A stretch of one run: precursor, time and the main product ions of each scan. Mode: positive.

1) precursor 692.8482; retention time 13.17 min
122.923, int 12
135.003, int 21
158.967, int 38
216.925, int 22
218.924, int 13
226.951, int 100
284.914, int 10
323.034, int 12
352.898, int 24
369.985, int 11
406.952, int 12
420.882, int 13
425.055, int 12
430.908, int 12
434.885, int 13
477.068, int 11
624.401, int 10
690.781, int 10

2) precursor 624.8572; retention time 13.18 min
216.921, int 45
226.952, int 100
352.899, int 72
354.893, int 36
362.929, int 37
397.078, int 17
410.867, int 17
418.828, int 19
420.890, int 28
422.870, int 23
430.922, int 27
431.935, int 18
436.281, int 19
506.822, int 17
566.879, int 19
621.907, int 21
622.417, int 19
623.348, int 17

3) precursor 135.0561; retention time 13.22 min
75.048, int 29
94.066, int 21
94.081, int 29
106.064, int 27
107.077, int 25
108.080, int 25
118.047, int 29
120.080, int 16
121.089, int 100
122.093, int 25
123.043, int 21

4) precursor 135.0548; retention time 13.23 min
74.892, int 6
104.054, int 40
105.057, int 32
106.065, int 40
107.076, int 20
120.080, int 100
121.088, int 37
122.084, int 22
132.068, int 29

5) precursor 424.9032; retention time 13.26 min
96.971, int 26
115.079, int 24
186.922, int 22
193.100, int 23
214.918, int 53
220.936, int 29
224.942, int 21
232.927, int 63
235.099, int 23
247.185, int 21
250.943, int 100
251.944, int 33
259.123, int 22
276.832, int 20
313.213, int 27
325.133, int 21
374.015, int 23
423.187, int 35

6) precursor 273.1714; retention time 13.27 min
106.084, int 20
132.077, int 21
140.918, int 66
156.891, int 29
158.928, int 100
163.919, int 22
168.099, int 22
171.903, int 24
172.033, int 22
175.128, int 21
186.918, int 21
191.910, int 29
198.133, int 22
206.918, int 26
214.922, int 29
216.954, int 26
223.857, int 21
259.120, int 22

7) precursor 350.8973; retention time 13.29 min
123.044, int 48
158.929, int 52
181.908, int 47
214.914, int 100
216.949, int 51
232.926, int 90
243.125, int 50
250.930, int 49
250.964, int 47
251.905, int 51
252.945, int 50
261.146, int 47
267.940, int 51
292.918, int 51
300.922, int 51
310.891, int 51
347.134, int 51
349.243, int 53

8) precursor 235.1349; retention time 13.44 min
98.935, int 46
104.955, int 56
133.911, int 47
150.953, int 44
151.862, int 43
154.940, int 48
174.991, int 58
180.895, int 48
183.922, int 46
185.927, int 100
186.936, int 42
187.047, int 50
191.111, int 50
193.917, int 63
206.149, int 47
208.890, int 46
210.862, int 41
225.145, int 52

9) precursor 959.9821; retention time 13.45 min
498.295, int 62
569.410, int 85
593.768, int 71
691.749, int 77
735.684, int 33
740.735, int 54
778.716, int 62
780.139, int 96
802.657, int 94
806.677, int 79
826.767, int 50
833.780, int 79
855.261, int 69
873.477, int 100
888.642, int 42
890.577, int 56
943.581, int 40
957.553, int 54

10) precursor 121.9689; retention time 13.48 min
50.966, int 12
92.047, int 78
107.072, int 100
121.967, int 53

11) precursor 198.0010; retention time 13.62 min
89.935, int 27
90.110, int 25
116.938, int 37
120.953, int 52
128.939, int 30
131.963, int 34
138.952, int 53
138.963, int 71
139.962, int 28
140.952, int 56
156.969, int 29
158.945, int 32
158.971, int 68
159.981, int 25
169.077, int 49
174.972, int 100
175.968, int 29
176.979, int 28

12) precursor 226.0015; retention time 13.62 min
61.016, int 55
76.091, int 48
95.087, int 56
114.958, int 52
115.965, int 90
116.969, int 68
118.942, int 50
120.951, int 88
138.965, int 100
148.949, int 50
166.958, int 58
167.936, int 48
169.941, int 51
174.987, int 63
176.931, int 50
178.909, int 53
183.086, int 56
186.936, int 47

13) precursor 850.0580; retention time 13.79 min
90.035, int 50
121.153, int 17
181.085, int 42
264.974, int 22
267.859, int 30
281.137, int 36
336.106, int 35
560.728, int 23
590.910, int 35
656.692, int 38
691.774, int 21
692.670, int 24
710.594, int 17
711.470, int 23
717.721, int 29
733.699, int 17
808.000, int 100
811.993, int 27

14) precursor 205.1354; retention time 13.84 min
116.973, int 34
129.965, int 35
131.931, int 29
134.938, int 37
138.963, int 13
148.909, int 53
150.924, int 22
156.975, int 100
166.963, int 29
174.980, int 31
196.866, int 30

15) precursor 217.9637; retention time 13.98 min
106.949, int 37
136.920, int 42
139.997, int 49
140.916, int 100
154.938, int 31
176.935, int 39
178.933, int 37
188.135, int 36
190.897, int 26
194.942, int 41
195.038, int 15

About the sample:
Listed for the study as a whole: Acropora, Porites
MS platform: maXis
Material: coral or algae tissue disc
Method: maXis qTOF positive mode
Extract: 70% methanol
Setting: Flint island
Transect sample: A
Title: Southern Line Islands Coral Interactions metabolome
